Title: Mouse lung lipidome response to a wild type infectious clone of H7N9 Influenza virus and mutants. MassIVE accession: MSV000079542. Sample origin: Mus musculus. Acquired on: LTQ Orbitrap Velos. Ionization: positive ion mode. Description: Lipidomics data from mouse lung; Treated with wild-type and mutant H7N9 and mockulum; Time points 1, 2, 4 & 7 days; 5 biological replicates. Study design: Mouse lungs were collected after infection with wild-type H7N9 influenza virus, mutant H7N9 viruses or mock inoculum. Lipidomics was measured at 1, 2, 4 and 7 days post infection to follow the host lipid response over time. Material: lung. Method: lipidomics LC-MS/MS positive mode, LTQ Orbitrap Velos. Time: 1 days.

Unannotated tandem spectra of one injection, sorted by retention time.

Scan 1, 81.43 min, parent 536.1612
```
100.1116 66
147.0647 46
149.0440 568
167.0544 119
221.0829 116
223.0621 96
225.0415 36
239.0935 56
281.0496 744
299.0602 1000
326.9637 57
341.0156 105
344.9744 237
358.8434 33
359.0263 156
415.0342 447
417.8544 110
476.8678 115
```

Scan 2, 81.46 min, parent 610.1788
```
100.1115 37
149.0440 155
167.0545 37
221.0830 293
225.0404 24
239.0933 120
266.9977 47
281.0495 152
283.2617 96
285.0080 297
299.0602 201
344.9743 52
355.0678 1000
400.9831 99
415.0346 84
418.9934 67
```

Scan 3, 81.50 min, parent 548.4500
```
305.1759 74
306.2631 152
418.2769 114
448.3640 121
449.3428 363
460.4278 102
475.3533 200
488.3769 184
489.3770 171
490.3267 99
491.0145 94
503.5463 85
512.3702 132
513.3991 168
529.5055 89
530.4490 1000
531.4725 682
540.0341 89
```

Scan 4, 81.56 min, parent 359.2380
```
123.0388 124
137.0842 94
197.1564 162
211.0692 182
215.1252 107
255.0522 115
261.1430 123
271.2097 236
275.1813 159
285.2854 116
297.2610 97
299.0550 356
313.2072 265
317.1857 250
323.1754 153
324.1545 127
341.2231 1000
342.2250 513
```

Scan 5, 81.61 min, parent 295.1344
```
123.1042 58
137.1287 59
149.0672 72
179.0133 52
181.0381 38
207.0015 56
221.1588 51
235.0841 129
237.0453 1000
238.0539 56
239.0539 38
249.2161 84
253.1682 57
259.2261 98
263.2553 50
267.2451 55
277.1881 800
278.2075 54
```

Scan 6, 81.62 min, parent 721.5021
```
100.1118 125
122.0106 48
124.9987 39
138.8817 39
184.0721 1000
185.0768 119
186.9953 40
210.1878 41
276.1210 36
279.9128 41
319.1780 45
365.0923 40
469.1754 40
```

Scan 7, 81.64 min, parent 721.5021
```
184.0500 175
485.3351 125
505.3223 72
517.3886 79
533.5033 72
589.5817 83
595.5768 88
602.8705 95
604.3929 76
623.5049 89
647.5171 90
661.4498 437
662.4446 104
663.5493 130
677.5140 77
685.5897 95
703.4919 1000
704.6130 206
```

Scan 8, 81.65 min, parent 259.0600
```
151.1163 168
157.0221 226
170.9546 97
175.0355 169
185.0724 336
189.1199 128
197.0610 134
198.0608 183
199.1003 569
200.0833 101
201.0498 100
203.0674 107
210.0373 95
217.0177 1000
226.9833 104
230.1468 111
241.0248 976
242.0708 673
```

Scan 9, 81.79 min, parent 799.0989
```
100.1117 152
123.0409 113
146.9811 119
184.0720 1000
185.0766 66
211.2036 61
314.9200 155
332.2743 58
371.2270 56
378.3179 60
428.0681 72
429.0630 514
566.6755 52
590.7169 58
593.5851 86
739.5609 138
753.3042 54
753.6756 62
```

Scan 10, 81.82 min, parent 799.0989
```
183.9770 206
411.0473 115
429.1844 136
543.3398 107
604.9854 140
617.0465 123
657.5280 130
658.5609 103
711.6450 99
739.6249 1000
740.6731 297
741.5936 143
755.6157 225
756.6671 121
763.7399 180
780.7592 462
781.7069 810
782.6670 135
```

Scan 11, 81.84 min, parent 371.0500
```
100.1190 36
129.0400 178
146.9891 145
195.0157 223
209.1237 32
241.0736 163
255.1879 31
259.1556 517
268.3055 69
294.9361 107
311.1415 152
313.1561 36
328.3631 46
328.9978 1000
352.3043 80
353.1878 352
354.3190 81
355.1314 360
```

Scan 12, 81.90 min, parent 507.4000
```
225.0282 59
253.0327 55
321.1546 34
335.2217 38
349.1589 36
377.2629 47
419.3587 70
445.4462 70
447.2866 294
448.5063 104
449.7423 349
461.4102 140
462.3876 683
463.3271 40
471.3506 139
479.3974 36
489.3972 1000
490.2950 185
```

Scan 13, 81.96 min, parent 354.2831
```
103.0328 1000
175.0867 724
336.3716 77
337.2318 319
```

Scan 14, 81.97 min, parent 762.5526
```
100.1116 1000
184.0721 897
185.0760 38
495.2632 79
551.3248 154
607.3873 110
663.4461 31
```

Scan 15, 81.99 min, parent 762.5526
```
183.9799 183
577.7125 28
607.4525 83
663.4619 1000
664.4684 21
702.7196 22
744.7523 84
745.7911 22
```

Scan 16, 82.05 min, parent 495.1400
```
259.0123 1000
435.2695 52
439.2027 323
449.4652 22
476.4030 44
477.3873 76
```

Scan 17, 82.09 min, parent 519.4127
```
255.1495 89
283.2556 87
313.2613 101
387.3805 90
419.4104 71
420.4316 80
431.4826 106
443.2715 146
445.4148 135
459.4341 289
461.3525 254
473.5110 85
483.5254 142
485.4076 67
501.5110 1000
502.4615 324
503.2837 110
510.9104 109
```

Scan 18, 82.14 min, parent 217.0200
```
116.1543 39
129.1344 67
143.1865 66
155.0243 288
155.9266 87
157.0326 852
158.1402 366
159.1432 134
161.1409 122
170.2021 34
173.1346 652
174.9917 372
175.9486 541
181.1648 44
189.1783 132
190.0074 36
199.0876 1000
200.1697 339
```

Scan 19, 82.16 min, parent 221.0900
```
90.9520 28
102.9519 52
104.9675 118
116.9676 82
118.9831 1000
132.9986 54
136.9936 23
160.9259 32
161.0297 542
179.0403 217
221.0863 837
```

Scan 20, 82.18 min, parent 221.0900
```
123.1246 48
125.1643 68
133.0532 31
139.1832 28
147.1132 42
151.1632 56
157.0461 32
161.0320 488
163.1327 222
165.1241 85
175.0999 142
177.0416 79
180.1232 43
185.2066 29
193.2124 146
201.9820 34
203.1395 1000
203.8327 103
```

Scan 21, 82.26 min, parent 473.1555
```
103.0748 177
116.9675 224
123.0410 66
137.0567 33
181.0827 49
195.0346 1000
197.0776 39
209.0770 49
211.0910 36
237.0812 347
255.1178 49
267.1187 69
296.9389 80
313.1618 41
325.1631 40
341.1534 40
361.1550 112
417.2170 165
```

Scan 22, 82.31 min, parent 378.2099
```
97.0207 125
100.1024 152
111.0509 96
113.1093 97
115.0919 138
123.0952 146
141.1086 85
248.1872 112
290.2458 84
318.2537 181
319.1359 126
320.2421 229
333.2174 140
342.3500 130
343.1569 147
359.3866 254
360.3466 1000
361.2617 489
```

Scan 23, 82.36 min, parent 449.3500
```
85.1175 275
99.0944 231
100.1133 145
141.0314 711
142.0670 607
143.1373 176
289.0140 400
290.1225 856
291.1135 993
307.1969 95
308.2377 235
309.1645 422
361.2932 108
389.3073 224
391.3359 88
413.2875 121
431.3415 1000
432.3929 154
```

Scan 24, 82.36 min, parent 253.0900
```
95.0853 26
100.1116 54
108.9260 527
109.1004 34
116.9674 71
123.0796 27
126.9365 139
132.9622 179
149.1316 29
150.9729 42
168.9830 1000
179.0667 39
195.0348 77
195.0997 34
211.0297 195
211.1521 29
217.1570 29
235.1667 47
```

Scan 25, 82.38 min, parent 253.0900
```
109.0988 21
123.0609 24
151.1945 32
168.9452 71
175.0878 20
179.1340 38
193.1165 126
195.1145 163
197.2227 27
207.1754 69
211.0096 1000
212.0176 29
217.1883 140
235.1751 620
236.2868 21
```

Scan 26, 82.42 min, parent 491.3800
```
329.3300 41
333.1618 61
391.3333 52
392.3970 102
403.2784 139
417.3134 91
429.4258 50
431.3619 343
433.3246 137
434.2058 39
435.3195 71
445.4956 71
449.8079 118
455.3030 95
456.3696 34
473.3819 1000
474.3200 188
482.8766 78
```

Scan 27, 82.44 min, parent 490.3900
```
331.1473 84
391.3007 636
402.1630 123
416.3816 105
427.3726 81
430.2032 384
432.3459 179
433.2622 90
434.3508 89
445.4173 250
448.3541 77
449.9599 110
454.2242 211
455.2768 344
472.3719 1000
473.3609 807
481.3211 89
482.0776 88
```

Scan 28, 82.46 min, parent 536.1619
```
100.1116 53
147.0644 36
149.0440 585
167.0542 138
221.0829 113
223.0621 109
225.0413 37
239.0933 54
281.0496 793
299.0601 1000
320.9171 30
326.9638 55
341.0153 106
344.9743 219
359.0268 159
415.0343 431
417.8544 109
476.8679 98
```

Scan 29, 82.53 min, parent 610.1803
```
100.1114 34
149.0439 176
167.0541 36
221.0827 286
225.0406 28
239.0932 135
266.9971 50
281.0493 165
283.2614 94
285.0078 344
299.0599 206
344.9737 62
355.0674 1000
373.0768 20
400.9824 128
415.0337 101
418.9923 69
```

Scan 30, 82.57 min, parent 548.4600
```
305.1715 112
306.1872 154
417.0730 134
418.3367 221
448.4156 71
449.3760 350
460.4865 96
463.2693 60
475.5182 141
488.4264 214
490.2259 181
491.2401 145
492.4193 65
502.4639 64
512.4531 65
513.2957 91
530.4236 1000
531.4619 746
```

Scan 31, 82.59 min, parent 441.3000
```
237.1252 56
251.1656 65
258.9816 85
269.2201 167
283.1706 173
301.2608 62
309.1228 122
311.0837 103
315.1750 105
353.2053 66
367.2144 88
381.1447 197
383.3213 121
399.2998 59
405.3038 69
423.2831 539
424.2743 294
441.3048 1000
```

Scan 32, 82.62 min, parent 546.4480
```
255.0904 24
446.1801 37
447.3623 1000
461.2464 47
485.5099 22
488.3525 26
511.4009 46
527.5802 22
528.5273 116
529.3766 279
```

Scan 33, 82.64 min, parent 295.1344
```
109.1494 47
123.0356 48
137.0319 44
149.0281 76
151.0818 39
177.1597 44
179.0830 48
207.0813 81
221.1060 43
235.0438 113
237.0388 1000
241.1092 34
249.1933 55
253.2045 67
259.0981 116
267.2358 44
277.1395 868
278.2091 40
```

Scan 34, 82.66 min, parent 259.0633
```
123.1093 193
129.0613 60
139.0443 74
147.1860 78
149.1240 182
157.0028 220
161.1249 68
175.1037 151
199.1947 260
201.1471 145
202.0929 72
203.1084 102
213.0909 138
214.1010 70
217.1084 1000
231.2609 203
241.0745 940
242.1278 488
```

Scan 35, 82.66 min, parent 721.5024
```
95.0852 60
95.9366 45
100.1124 61
111.8736 36
143.0079 38
181.0841 80
184.0723 1000
185.0763 107
202.1761 35
239.1223 51
241.0871 40
275.3018 42
374.3258 47
446.5085 48
449.1338 45
506.7511 41
546.4739 39
702.8423 43
```

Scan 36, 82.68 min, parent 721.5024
```
184.0616 468
397.2170 154
517.3503 175
533.4702 179
534.4703 154
535.2526 131
589.6624 170
591.5048 175
623.6699 246
633.2800 158
647.3657 137
661.5016 1000
663.4601 319
676.5460 137
677.9912 168
703.0726 480
703.6842 973
704.6288 305
```

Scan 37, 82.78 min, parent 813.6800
```
183.9699 1000
184.8918 24
627.5190 39
628.5439 209
630.7284 39
673.6315 27
725.7448 28
751.7831 21
753.6161 59
754.7191 76
755.6653 46
795.1193 88
795.7938 392
796.8613 42
```

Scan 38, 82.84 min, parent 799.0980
```
184.0611 164
411.1174 114
429.1100 134
525.5172 117
547.4290 137
553.5081 118
657.6282 218
669.5785 134
683.5784 125
725.4069 169
739.5299 931
740.6041 382
741.5763 168
754.0417 128
755.4568 265
780.9191 583
781.8531 1000
782.8167 151
```

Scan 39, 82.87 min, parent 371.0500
```
110.9649 42
128.9736 193
147.0810 138
195.0244 221
209.1102 39
241.1396 189
255.1932 36
259.1510 579
268.2957 81
269.1468 37
295.0377 99
297.2175 43
311.0532 130
328.9926 1000
352.2731 55
353.1832 316
354.1854 55
355.0806 352
```

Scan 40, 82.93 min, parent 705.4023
```
184.0246 44
259.0315 510
469.3643 1000
470.2397 27
501.3487 23
579.4208 92
617.4465 31
631.4620 40
643.7536 22
645.5950 93
646.4218 22
647.5296 50
648.5159 25
669.5878 27
686.9567 53
687.7255 184
688.7454 27
```

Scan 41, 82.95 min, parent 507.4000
```
377.3365 45
391.4198 40
405.3054 45
407.3876 43
419.3635 78
425.1998 43
433.3243 84
445.3841 63
447.3406 237
448.4790 119
449.8501 357
461.3883 142
462.3742 621
463.2578 39
471.4673 80
477.4478 39
489.3651 1000
490.3067 133
```

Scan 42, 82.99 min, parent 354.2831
```
103.0757 1000
175.0807 670
337.2327 287
```

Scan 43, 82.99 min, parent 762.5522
```
100.1116 1000
124.9992 21
184.0721 862
185.0756 38
495.2628 71
551.3248 138
607.3868 101
663.4485 28
```

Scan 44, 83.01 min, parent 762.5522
```
184.0220 184
185.0020 21
577.6464 20
607.4828 87
663.5059 1000
664.3899 30
743.7653 23
744.7123 76
745.7157 39
```

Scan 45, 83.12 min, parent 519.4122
```
195.1331 71
255.1007 94
313.0882 81
371.3190 69
387.1745 63
419.3213 61
431.3527 94
443.4126 62
445.2763 180
457.4680 76
459.3128 221
460.3593 80
461.3511 181
473.5519 71
483.3145 117
501.3806 1000
502.3509 223
503.1517 99
```

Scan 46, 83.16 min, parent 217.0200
```
125.1308 82
133.1351 71
135.0918 106
143.0721 110
146.9640 61
154.9841 497
156.0716 70
156.9910 921
158.0289 411
159.1434 69
161.1589 113
173.0150 831
175.1143 326
176.0059 597
185.0730 158
189.1534 224
199.1092 1000
200.0959 181
```

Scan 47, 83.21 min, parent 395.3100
```
109.1071 84
123.1246 108
151.1328 155
165.1852 97
193.1872 76
233.1935 57
263.2347 67
293.1563 77
307.2422 62
317.2554 56
321.2599 93
335.2386 310
337.2994 104
349.3268 69
351.3851 59
359.3770 177
377.3407 1000
378.3492 131
```

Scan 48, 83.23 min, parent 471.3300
```
209.0584 28
267.1271 26
269.1405 21
270.2343 36
271.2011 70
283.0922 23
311.2220 27
331.2252 29
339.1873 31
341.1656 36
383.2261 24
411.1993 40
413.2017 44
425.2236 23
429.0208 21
453.3891 133
454.2807 64
471.3353 1000
```

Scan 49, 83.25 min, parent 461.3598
```
100.1116 80
132.0814 24
137.1331 29
149.0224 1000
161.8128 25
173.0978 24
181.0821 29
195.0973 70
197.0762 37
241.8292 32
253.7324 25
255.1191 137
269.1330 46
329.1535 54
329.2046 28
387.1697 70
389.2467 37
```

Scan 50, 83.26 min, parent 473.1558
```
100.1113 48
103.0749 133
116.9673 159
123.0407 51
181.0822 42
195.0346 1000
195.0989 28
209.0774 43
237.0814 376
255.1186 53
267.1192 76
281.1349 28
293.7807 28
296.9404 74
325.1614 60
341.1531 32
361.1561 100
417.2166 138
```

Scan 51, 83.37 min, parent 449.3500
```
95.0852 45
100.1122 53
107.0601 39
107.0867 42
109.1010 92
111.1160 36
123.1162 107
149.0226 77
150.0259 111
251.1193 41
265.8344 40
289.7733 37
361.2986 63
389.2455 54
431.3496 55
434.2490 41
443.1310 38
449.3555 1000
```

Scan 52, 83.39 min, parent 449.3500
```
85.1121 258
99.1173 225
141.0911 747
142.0952 709
143.1711 179
289.1927 355
290.2374 954
291.1653 1000
307.2484 122
308.1756 268
309.2536 298
361.2754 77
389.3222 331
391.4016 150
413.4051 90
431.3468 937
432.3131 127
433.2614 122
```

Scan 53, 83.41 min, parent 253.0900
```
100.1116 45
108.9259 430
109.1005 26
116.9673 54
123.0797 26
123.1161 25
126.9363 115
132.9621 168
149.1318 23
150.9724 45
168.9829 1000
179.0665 41
195.0345 60
195.0991 29
211.0295 228
217.1569 31
235.1288 22
235.1658 34
```

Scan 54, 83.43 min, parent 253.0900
```
123.0460 48
125.0853 25
137.1171 48
151.1771 36
168.9987 91
175.1525 31
177.1277 25
179.0070 46
189.1835 30
193.0438 118
195.0118 257
197.1545 45
207.2205 86
210.9989 1000
217.1479 119
235.1248 704
236.0771 32
```

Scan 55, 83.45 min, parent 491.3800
```
255.1618 57
377.2271 73
392.3737 79
403.2251 140
417.2621 136
431.3241 397
432.2698 107
433.3924 155
435.2624 117
445.4262 88
447.3984 69
450.0408 86
455.3203 173
456.2464 82
472.4973 61
473.3921 1000
474.4290 205
482.9662 122
```

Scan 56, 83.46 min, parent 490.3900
```
97.0636 32
100.1115 1000
116.9674 47
125.0702 35
131.0702 31
146.0375 33
178.0294 31
184.9848 31
195.0339 93
211.8390 38
250.9113 38
340.1971 34
348.6559 35
463.5432 32
479.0527 34
```

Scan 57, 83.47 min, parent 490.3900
```
288.0955 82
297.3088 69
319.2780 110
355.1928 71
391.3624 805
402.1810 94
405.1969 68
430.3687 364
431.5197 72
432.3944 214
444.2669 119
445.3139 329
446.4059 87
454.3108 104
455.2851 176
472.3340 1000
473.2937 695
481.6532 146
```

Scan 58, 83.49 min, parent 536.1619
```
100.1115 62
147.0644 42
149.0439 569
167.0543 113
221.0828 121
223.0620 101
225.0412 40
239.0931 55
281.0494 798
299.0599 1000
320.9176 37
326.9630 72
341.0158 105
344.9741 234
359.0263 159
415.0341 485
417.8548 105
476.8672 112
```

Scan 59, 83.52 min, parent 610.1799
```
100.1115 29
149.0438 178
167.0545 34
221.0828 276
225.0418 27
239.0932 124
266.9977 45
281.0494 151
283.2611 97
285.0079 308
299.0600 171
344.9745 44
355.0676 1000
400.9822 112
415.0335 86
418.9915 70
489.0521 22
```

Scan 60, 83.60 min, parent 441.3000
```
129.0327 148
195.1503 102
251.1302 156
269.1309 271
283.2357 172
287.2588 97
311.2802 204
315.2624 248
323.2475 118
353.2996 137
367.2907 188
381.2271 465
383.2529 274
395.4467 119
399.2462 95
422.3752 101
423.3413 1000
424.3252 355
```

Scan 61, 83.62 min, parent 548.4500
```
305.1914 157
306.2118 106
418.3058 168
432.3516 71
448.3426 131
449.4118 309
463.2535 86
475.4769 188
488.3879 163
489.3539 102
490.2427 113
491.1420 114
502.7229 73
503.5123 88
512.3389 175
513.3104 87
530.3947 1000
531.3488 538
```

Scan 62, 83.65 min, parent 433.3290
```
98.9837 1000
109.1005 21
149.0224 425
208.9517 98
210.9487 173
212.9459 23
```

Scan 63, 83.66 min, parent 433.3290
```
127.0274 532
141.0680 627
148.9465 187
208.9304 33
210.9080 55
275.0517 1000
289.0709 960
293.0965 277
307.1204 266
318.8692 73
320.8986 544
321.8070 57
322.8780 439
345.2049 45
375.2983 34
397.2267 27
415.3257 223
416.2244 70
```

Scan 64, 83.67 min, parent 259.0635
```
149.1178 56
153.0484 64
157.0674 270
171.1325 60
175.1624 78
187.1780 56
189.1990 54
199.1278 259
201.1748 54
203.0398 78
213.2277 143
215.1533 64
216.1444 55
217.0158 772
227.2142 104
231.1524 113
241.1363 1000
242.1927 226
```

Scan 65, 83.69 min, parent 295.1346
```
123.0774 51
136.9643 57
149.1096 92
165.1171 41
177.1444 36
195.0989 39
207.2102 37
221.1995 68
235.0952 173
237.0127 1000
238.0983 63
239.1608 41
249.1807 82
253.1724 48
259.2437 74
263.1663 45
277.1277 944
278.2120 79
```

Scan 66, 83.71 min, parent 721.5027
```
184.0602 451
259.0397 148
461.3958 149
479.4975 210
485.2633 246
517.4674 141
533.3591 193
589.5763 150
591.3663 191
597.6013 229
623.4946 258
647.5288 136
661.4550 851
663.4620 222
685.5544 223
702.7421 170
703.6161 1000
704.6404 221
```

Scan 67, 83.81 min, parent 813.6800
```
183.9667 1000
184.7783 28
619.1535 23
627.6136 25
628.5936 188
673.5958 57
728.6302 23
751.7914 20
753.7712 78
754.6958 87
755.7362 30
770.7775 20
795.6901 418
796.7101 55
```

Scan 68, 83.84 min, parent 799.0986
```
100.1118 171
123.0408 106
146.9810 114
172.9533 56
183.0708 77
184.0722 1000
267.9358 57
291.7709 62
293.1798 65
311.1368 58
314.9214 117
427.0622 105
429.0625 453
546.0731 61
593.5898 78
657.5183 70
780.7490 60
782.1943 51
```

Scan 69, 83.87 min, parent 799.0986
```
184.0747 147
429.0043 84
493.4168 93
538.3477 85
553.5475 126
571.4526 102
605.3693 91
657.6669 83
658.5195 129
675.6506 96
738.8455 219
739.5850 795
740.6885 277
741.6787 96
755.5729 199
780.6965 423
781.6788 1000
782.6157 144
```

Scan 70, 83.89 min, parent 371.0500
```
129.0782 142
146.9440 153
194.9561 223
227.1549 44
241.1543 260
253.0263 44
255.1259 45
259.1142 675
268.2127 109
283.1560 43
294.9578 82
311.0733 154
313.1795 64
328.9677 1000
329.7961 42
353.2958 339
354.2225 56
355.1195 429
```

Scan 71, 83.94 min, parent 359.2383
```
123.0500 184
177.2267 148
197.0829 155
205.2466 134
211.0967 170
255.0386 149
267.1492 118
271.0584 518
285.2057 300
299.2216 428
301.0755 197
302.7415 140
313.3040 156
314.2917 194
317.1115 174
323.2491 178
341.2308 1000
342.2139 477
```

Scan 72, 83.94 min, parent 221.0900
```
90.9520 19
102.9519 38
104.9675 94
116.9675 58
118.9831 771
132.9985 47
136.9935 18
160.9256 28
161.0297 510
179.0402 173
221.0864 1000
```

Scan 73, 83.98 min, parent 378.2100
```
95.1043 94
97.1317 102
99.0560 179
113.0776 119
123.1222 93
141.0153 96
248.1782 114
289.2862 99
290.3183 91
315.2211 88
318.0851 310
319.1477 216
320.1802 149
333.2184 100
343.2633 107
359.3606 329
360.2990 1000
361.2164 526
```

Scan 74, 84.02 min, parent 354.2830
```
103.0313 1000
175.0227 678
336.3584 70
337.2086 306
```
